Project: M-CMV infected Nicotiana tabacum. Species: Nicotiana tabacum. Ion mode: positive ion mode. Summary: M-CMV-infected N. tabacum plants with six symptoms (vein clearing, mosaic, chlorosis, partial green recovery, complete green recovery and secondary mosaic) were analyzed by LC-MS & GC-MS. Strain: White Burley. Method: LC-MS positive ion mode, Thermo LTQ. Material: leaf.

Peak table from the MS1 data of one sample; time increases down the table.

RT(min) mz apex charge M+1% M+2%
1.69 375.3 1.0e4 1 22 -
1.69 333.3 1.3e4 - - -
1.69 307.1 1.2e4 - - -
1.69 230.2 1.1e4 - - -
1.69 365.5 1.1e4 - - -
1.70 326.3 1.6e4 - - -
1.70 284.1 1.6e4 - - -
1.71 238.1 2.1e4 - - -
1.72 316.2 8.4e3 - - -
1.72 125.1 1.2e4 - - -
1.73 320.1 2.3e4 1 25 -
1.73 358.2 1.7e4 - - -
1.73 538.3 1.3e4 - - -
1.73 322.2 8.4e3 - - -
1.74 243.3 3.4e4 - - -
1.74 789.6 1.6e4 1 38 12
1.74 325.2 1.4e4 - - -
1.74 485.5 1.4e4 1 35 -
1.74 400.3 1.2e4 1 27 -
1.74 335.3 1.1e4 - - -
1.74 317.2 1.1e4 - - -
1.74 330.2 8.2e3 - - -
1.75 383.4 1.6e4 - - -
1.75 392.2 1.7e4 - - -
1.75 162.1 1.6e4 - - -
1.76 281.3 2.1e4 - - -
1.76 188.1 1.7e4 - - -
1.76 269.4 1.0e4 - - -
1.76 296.1 8.8e3 - - -
1.77 209.2 4.2e4 - - -
1.77 262.1 2.0e4 - - -
1.77 527.1 1.7e4 - - -
1.77 539.1 1.3e4 - - -
1.77 352.2 9.1e3 - - -
1.78 391.2 3.2e4 - - -
1.78 455.4 2.5e4 1 26 -
1.78 114.1 2.0e4 - - -
1.78 128.1 1.9e4 - - -
1.78 306.2 1.2e4 - - -
1.78 95.5 4.4e4 - - -
1.78 789.6 1.0e4 - - -
1.79 184.1 3.8e4 - - -
1.79 236.2 1.7e4 - - -
1.79 318.1 1.4e4 - - -
1.79 382.1 8.4e3 - - -
1.81 237.0 4.4e4 - - -
1.81 492.0 2.2e4 1 50 25
1.81 319.1 2.1e4 - - -
1.81 320.1 1.0e4 - - -
1.81 251.2 9.4e3 - - -
1.81 354.2 9.4e3 - - -
1.82 190.2 2.6e4 - - -
1.82 335.3 1.7e4 - - -
1.82 307.2 1.0e4 - - -
1.83 286.2 3.4e4 - - -
1.83 212.1 1.2e4 - - -
1.84 627.6 2.7e4 1 36 14
1.84 219.1 1.3e4 - - -
1.84 301.3 1.2e4 - - -
1.84 464.1 9.4e3 - - -
1.84 317.0 8.2e3 - - -
1.85 374.2 4.3e4 1 16 -
1.86 104.0 1.4e4 - - -
1.86 282.2 3.4e4 - - -
1.87 364.1 1.8e4 - - -
1.88 303.3 3.7e4 - - -
1.88 485.5 3.6e4 1 43 16
1.88 298.1 2.9e4 - - -
1.88 521.2 2.7e4 1 31 -
1.88 481.3 1.1e4 1 32 -
1.88 369.2 1.0e4 - - -
1.88 365.4 8.8e3 - - -
1.88 523.3 8.4e3 - - -
1.88 393.2 8.3e3 - - -
1.88 457.4 4.2e4 1 25 9
1.88 452.1 4.2e4 1 30 -
1.88 305.1 2.4e4 - - -
1.88 745.4 1.5e4 - - -
1.88 446.2 1.5e4 1 42 -
1.88 313.3 1.4e4 - - -
1.88 246.2 1.3e4 - - -
1.88 382.3 1.2e4 - - -
1.88 274.3 8.4e3 - - -
1.88 593.1 8.2e3 - - -
1.89 370.2 3.0e4 - - -
1.89 194.1 2.6e4 - - -
1.89 451.1 2.1e4 - - -
1.89 742.1 1.5e4 - - -
1.89 450.1 1.5e4 - - -
1.89 257.1 1.1e4 - - -
1.89 537.2 1.0e4 - - -
1.89 258.1 1.0e4 - - -
1.90 170.2 2.8e4 - - -
1.90 400.3 1.6e4 - - -
1.90 342.2 1.5e4 - - -
1.90 193.1 1.1e4 - - -
1.90 162.1 1.5e4 - - -
1.90 337.0 1.4e4 - - -
1.90 338.1 1.3e4 - - -
1.90 262.1 1.3e4 - - -
1.90 339.1 1.2e4 - - -
1.90 336.1 1.1e4 - - -
1.91 444.0 4.4e4 1 22 -
1.91 330.4 3.1e4 - - -
1.91 297.0 2.8e4 - - -
1.91 247.2 2.3e4 - - -
1.91 239.0 1.7e4 - - -
1.91 352.8 1.1e4 - - -
1.91 427.1 1.1e4 1 33 -
1.91 311.2 8.9e3 - - -
1.92 443.4 1.3e4 - - -
1.92 250.1 1.1e4 - - -
1.92 120.0 1.0e4 - - -
1.92 419.4 9.2e3 1 32 -
1.92 430.1 8.9e3 - - -
1.92 248.2 8.3e3 - - -
1.93 208.1 1.6e4 - - -
1.93 226.2 1.3e4 - - -
1.93 295.8 9.8e3 - - -
1.93 441.0 9.0e3 - - -
1.93 298.2 3.1e4 1 24 -
1.93 225.2 2.7e4 - - -
1.93 289.2 1.6e4 - - -
1.93 270.1 1.5e4 - - -
1.93 449.3 1.4e4 - - -
1.93 227.1 1.0e4 - - -
1.94 100.0 2.6e4 - - -
1.94 219.2 2.5e4 - - -
1.94 284.1 2.0e4 - - -
1.94 290.2 8.5e3 - - -
1.95 221.2 1.5e4 - - -
1.95 373.9 1.3e4 - - -
1.96 105.1 4.9e4 - - -
1.96 388.2 1.5e4 - - -
1.96 512.1 1.0e4 1 36 -
1.96 408.3 9.8e3 - - -
1.97 361.3 1.8e4 - - -
1.97 374.3 1.3e4 - - -
1.98 95.5 4.4e4 - - -
1.98 206.1 3.1e4 - - -
1.98 138.0 2.4e4 - - -
1.98 350.0 1.6e4 - - -
1.98 242.1 1.6e4 - - -
1.98 385.0 1.4e4 - - -
1.98 224.1 1.3e4 - - -
2.01 203.1 3.5e4 - - -
2.01 328.3 8.5e3 - - -
2.02 347.4 4.4e4 - - -
2.02 353.3 2.1e4 1 19 -
2.03 178.1 2.3e4 - - -
2.03 189.1 1.8e4 - - -
2.03 473.0 1.8e4 1 13 12
2.03 449.3 1.7e4 1 18 17
2.03 309.2 1.3e4 - - -
2.03 440.8 9.2e3 - - -
2.04 182.1 3.0e4 - - -
2.04 175.1 1.3e4 - - -
2.04 449.5 9.8e3 1 31 -
2.04 306.2 9.2e3 - - -
2.05 140.1 2.7e4 - - -
2.06 346.2 1.1e4 - - -
2.07 188.1 2.6e4 - - -
2.07 261.2 9.4e3 - - -
2.08 218.1 4.0e4 - - -
2.08 303.5 1.6e4 - - -
2.09 128.1 4.8e4 - - -
2.09 293.4 2.1e4 - - -
2.09 385.3 1.4e4 - - -
2.09 80.2 8.7e3 - - -
2.09 385.0 3.1e4 - - -
2.09 148.1 1.8e4 - - -
2.09 341.1 1.5e4 - - -
2.09 310.1 1.4e4 - - -
2.09 307.0 1.1e4 - - -
2.09 214.1 1.0e4 - - -
2.09 315.2 9.2e3 - - -
2.10 234.1 3.9e4 - - -
2.10 257.1 2.4e4 - - -
2.10 238.1 1.4e4 - - -
2.10 319.3 1.1e4 - - -
2.10 355.2 8.3e3 - - -
2.11 166.1 4.8e4 - - -
2.11 684.4 1.4e4 1 37 -
2.11 347.2 1.1e4 - - -
2.12 295.5 1.6e4 - - -
2.12 296.2 3.0e4 - - -
2.12 384.3 2.9e4 - - -
2.12 282.2 8.7e3 - - -
2.13 156.2 9.3e3 - - -
2.14 155.2 4.0e4 - - -
2.14 247.1 1.0e4 - - -
2.15 332.2 2.2e4 - - -
2.15 364.3 1.7e4 1 24 -
2.15 342.0 8.6e3 - - -
2.15 337.3 8.3e3 - - -
2.15 212.1 4.6e4 - - -
2.15 229.1 4.0e4 - - -
2.15 235.1 2.3e4 - - -
2.15 230.1 1.7e4 - - -
2.15 228.2 1.3e4 - - -
